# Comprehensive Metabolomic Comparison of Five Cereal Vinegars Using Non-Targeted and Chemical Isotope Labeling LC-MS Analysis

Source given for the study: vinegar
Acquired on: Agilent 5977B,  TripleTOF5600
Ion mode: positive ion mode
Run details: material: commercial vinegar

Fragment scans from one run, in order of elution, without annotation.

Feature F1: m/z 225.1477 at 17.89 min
73.048 : 0.076; 117.000 : 0.058; 119.004 : 0.117; 120.998 : 0.117; 162.956 : 0.091; 163.075 : 0.227; 164.964 : 0.069; 166.980 : 0.069; 167.073 : 0.161; 179.094 : 0.071; 191.009 : 0.184; 192.999 : 0.738; 207.137 : 0.601; 209.033 : 1.000

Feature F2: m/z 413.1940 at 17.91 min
56.051 : 0.061; 84.958 : 0.150; 183.107 : 0.220; 189.007 : 0.223; 301.134 : 1.000; 301.147 : 0.718; 368.248 : 0.623

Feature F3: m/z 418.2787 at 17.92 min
60.048 : 0.149; 88.041 : 0.720; 106.051 : 0.987; 220.071 : 0.379; 228.171 : 0.386; 268.087 : 0.419; 300.188 : 0.665; 300.205 : 0.221; 326.196 : 0.346; 344.219 : 0.356; 358.093 : 0.605; 382.138 : 0.312; 382.256 : 1.000; 400.272 : 0.384

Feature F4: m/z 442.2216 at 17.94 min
70.066 : 0.081; 72.082 : 0.041; 207.100 : 0.278; 239.102 : 0.448; 254.120 : 0.846; 282.107 : 0.608; 298.143 : 1.000; 326.138 : 0.523

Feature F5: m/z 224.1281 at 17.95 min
73.049 : 0.050; 118.921 : 0.048; 119.000 : 0.053; 134.016 : 0.048; 136.931 : 0.057; 163.963 : 0.059; 164.106 : 0.097; 165.982 : 0.074; 176.977 : 0.081; 190.024 : 0.067; 190.997 : 0.121; 191.999 : 0.846; 208.033 : 1.000; 224.127 : 0.066

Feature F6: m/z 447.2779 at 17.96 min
69.037 : 0.256; 73.051 : 0.066; 74.029 : 0.133; 85.031 : 0.071; 85.099 : 0.071; 134.039 : 0.268; 134.053 : 0.138; 207.029 : 0.394; 225.040 : 0.231; 343.020 : 1.000

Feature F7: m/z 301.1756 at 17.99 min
56.968 : 0.121; 72.082 : 0.963; 77.038 : 0.421; 86.094 : 0.445; 94.063 : 0.465; 127.005 : 0.540; 128.060 : 0.362; 129.069 : 0.907; 168.076 : 0.414; 209.026 : 0.462; 241.091 : 0.992; 242.153 : 0.249; 245.078 : 1.000

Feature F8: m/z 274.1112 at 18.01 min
77.036 : 0.042; 128.061 : 0.043; 141.005 : 0.045; 171.049 : 0.050; 173.058 : 0.201; 201.045 : 1.000

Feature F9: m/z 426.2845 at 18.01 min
72.083 : 1.000; 118.082 : 0.060; 118.087 : 0.329

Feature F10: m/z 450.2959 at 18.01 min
57.071 : 0.013; 110.071 : 0.100; 156.075 : 0.067; 404.267 : 0.034; 404.288 : 0.215; 406.285 : 0.011; 450.298 : 1.000

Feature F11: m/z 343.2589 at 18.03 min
69.074 : 0.082; 70.065 : 0.149; 85.090 : 0.023; 88.074 : 0.041; 101.022 : 0.056; 128.141 : 0.028; 138.130 : 0.088; 156.140 : 1.000; 212.997 : 0.054; 297.084 : 0.085

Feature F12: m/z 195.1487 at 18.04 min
84.961 : 0.318; 95.055 : 0.061; 95.063 : 0.322; 108.051 : 0.163; 123.090 : 0.366; 136.034 : 0.073; 137.105 : 0.110; 151.086 : 1.000; 165.104 : 0.444; 166.107 : 0.567; 195.145 : 0.654
